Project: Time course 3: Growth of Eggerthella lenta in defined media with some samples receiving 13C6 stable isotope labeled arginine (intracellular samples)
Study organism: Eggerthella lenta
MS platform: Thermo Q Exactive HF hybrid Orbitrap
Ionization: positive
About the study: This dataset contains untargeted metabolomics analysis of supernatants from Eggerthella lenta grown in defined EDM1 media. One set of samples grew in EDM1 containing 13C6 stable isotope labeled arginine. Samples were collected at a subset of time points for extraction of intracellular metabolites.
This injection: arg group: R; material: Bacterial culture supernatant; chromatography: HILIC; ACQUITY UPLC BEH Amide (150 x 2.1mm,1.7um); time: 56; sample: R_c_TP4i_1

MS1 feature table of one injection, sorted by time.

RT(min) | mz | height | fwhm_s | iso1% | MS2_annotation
9.74 | 90.0551 | 4.7e5 | 7 | - |
9.79 | 74.0966 | 2.9e6 | 3 | - |
9.84 | 74.0965 | 3.7e6 | 5 | 4 |
9.87 | 158.0271 | 7.2e6 | 7 | - |
9.87 | 77.0389 | 8.2e5 | 10 | 7 |
9.88 | 74.0966 | 3.2e6 | 3 | - |
9.91 | 241.0313 | 4.7e5 | 4 | - | Cystine, C6H12N2O4S2 [M+H]+
9.93 | 118.0653 | 2.9e6 | 3 | - |
9.94 | 60.0446 | 4.3e5 | 13 | - |
9.96 | 158.0271 | 7.5e6 | 4 | - |
9.96 | 74.0965 | 3.6e6 | 6 | - |
9.96 | 72.0809 | 6.3e5 | 10 | - |
9.97 | 214.1016 | 1.1e6 | 10 | 11 |
9.98 | 115.0867 | 7.8e5 | 17 | - | C5H11N2O+
9.98 | 90.0550 | 4.9e5 | 13 | - |
10.05 | 95.0492 | 4.3e5 | 14 | - | C6H7O+
10.07 | 90.0551 | 4.4e5 | 13 | - |
10.08 | 77.0389 | 8.5e5 | 4 | - |
10.12 | 74.0965 | 3.2e6 | 11 | - |
10.13 | 95.0492 | 4.5e5 | 14 | - | C6H7O+
10.14 | 158.0271 | 7.8e6 | 15 | - |
10.21 | 90.0550 | 4.6e5 | 4 | - |
10.25 | 77.0389 | 8.4e5 | 14 | - |
10.32 | 158.0271 | 7.8e6 | 6 | - |
10.32 | 74.0965 | 3.0e6 | 9 | - |
10.32 | 115.0867 | 8.6e5 | 20 | - | C5H11N2O+
10.32 | 60.0446 | 4.3e5 | 19 | - |
10.37 | 74.0966 | 2.5e6 | 3 | - |
10.37 | 95.0492 | 4.5e5 | 3 | - | C6H7O+
10.42 | 158.0271 | 7.2e6 | 4 | - |
10.42 | 77.0389 | 8.2e5 | 5 | 10 |
10.42 | 60.0446 | 4.6e5 | 8 | - |
10.43 | 74.0965 | 3.1e6 | 16 | - |
10.43 | 214.1018 | 1.3e6 | 39 | - |
10.43 | 125.9864 | 1.2e6 | 5 | - |
10.44 | 86.0965 | 1.0e6 | 6 | - | C5H12N+
10.44 | 116.0707 | 1.0e6 | 106 | - | C5H9NO2 [M+H]+
10.44 | 72.0809 | 6.3e5 | 20 | - |
10.44 | 95.0492 | 4.9e5 | 6 | - | C6H7O+
10.51 | 158.0271 | 7.5e6 | 4 | - |
10.51 | 77.0389 | 8.4e5 | 5 | 7 |
10.51 | 60.0446 | 4.4e5 | 8 | - |
10.54 | 125.9864 | 1.5e6 | 10 | 4 |
10.54 | 90.0551 | 4.6e5 | 5 | - |
10.56 | 77.0389 | 8.5e5 | 4 | - |
10.60 | 115.0867 | 1.0e6 | 15 | - | C5H11N2O+
10.60 | 72.0809 | 6.4e5 | 7 | - |
10.60 | 90.0550 | 4.7e5 | 3 | - |
10.61 | 86.0965 | 1.3e6 | 21 | - | C5H12N+
10.61 | 84.9598 | 1.2e6 | 13 | - |
10.61 | 77.0389 | 8.8e5 | 3 | - |
10.61 | 167.0129 | 5.5e5 | 28 | 6 |
10.63 | 74.0966 | 2.2e6 | 3 | - |
10.68 | 214.1017 | 9.6e5 | 4 | - |
10.69 | 125.9864 | 1.4e6 | 9 | - |
10.69 | 77.0389 | 8.2e5 | 4 | - |
10.69 | 95.0492 | 5.4e5 | 12 | - | C6H7O+
10.69 | 90.0551 | 5.2e5 | 13 | - |
10.71 | 115.0867 | 8.8e5 | 7 | - | C5H11N2O+
10.72 | 158.0271 | 8.0e6 | 13 | - |
10.72 | 214.1018 | 1.2e6 | 17 | 10 |
10.80 | 95.0492 | 5.4e5 | 5 | - | C6H7O+
10.81 | 158.0271 | 7.9e6 | 9 | - |
10.81 | 77.0389 | 8.3e5 | 9 | - |
10.88 | 95.0492 | 6.1e5 | 3 | - |
10.89 | 132.1021 | 3.6e6 | 53 | - | C6H14NO2+
10.90 | 115.0867 | 1.0e6 | 9 | - | C5H11N2O+
10.90 | 72.0809 | 6.7e5 | 11 | - |
10.91 | 77.0389 | 8.6e5 | 7 | - |
10.93 | 60.0446 | 4.8e5 | 3 | 4 |
10.97 | 60.0446 | 4.8e5 | 9 | - |
10.98 | 95.0492 | 5.9e5 | 7 | - |
10.99 | 115.0867 | 9.2e5 | 3 | - | C5H11N2O+
11.01 | 77.0389 | 8.8e5 | 8 | - |
11.02 | 214.1089 | 4.5e5 | 9 | - |
11.08 | 72.0809 | 6.6e5 | 3 | - |
11.10 | 196.1658 | 4.2e5 | 25 | - |
11.11 | 118.0865 | 1.5e6 | 6 | - |
11.16 | 95.0492 | 6.6e5 | 7 | - | C6H7O+
11.16 | 72.0809 | 6.2e5 | 5 | - |
11.16 | 60.0446 | 6.0e5 | 7 | - |
11.18 | 74.0966 | 2.2e6 | 4 | - |
11.18 | 115.0867 | 1.1e6 | 12 | - | C5H11N2O+
11.18 | 90.0551 | 5.4e5 | 7 | - |
11.22 | 77.0389 | 9.2e5 | 15 | 6 |
11.27 | 95.0492 | 6.5e5 | 6 | - | C6H7O+
11.29 | 90.0551 | 4.8e5 | 4 | - |
11.30 | 115.0867 | 1.1e6 | 12 | - | C5H11N2O+
11.32 | 158.0271 | 8.3e6 | 30 | - |
11.32 | 90.0550 | 4.9e5 | 3 | - |
11.33 | 95.0492 | 6.4e5 | 4 | - | C6H7O+
11.37 | 74.0965 | 2.5e6 | 27 | 5 |
11.37 | 214.1018 | 1.4e6 | 62 | 11 |
11.37 | 72.0809 | 6.8e5 | 12 | - |
11.37 | 60.0446 | 5.1e5 | 14 | - |
11.38 | 77.0389 | 8.7e5 | 5 | 7 |
11.38 | 90.0550 | 5.7e5 | 9 | - |
11.41 | 86.0966 | 9.9e5 | 6 | - |
11.42 | 132.1022 | 2.5e6 | 5 | - |
11.42 | 118.0654 | 2.2e6 | 3 | - |
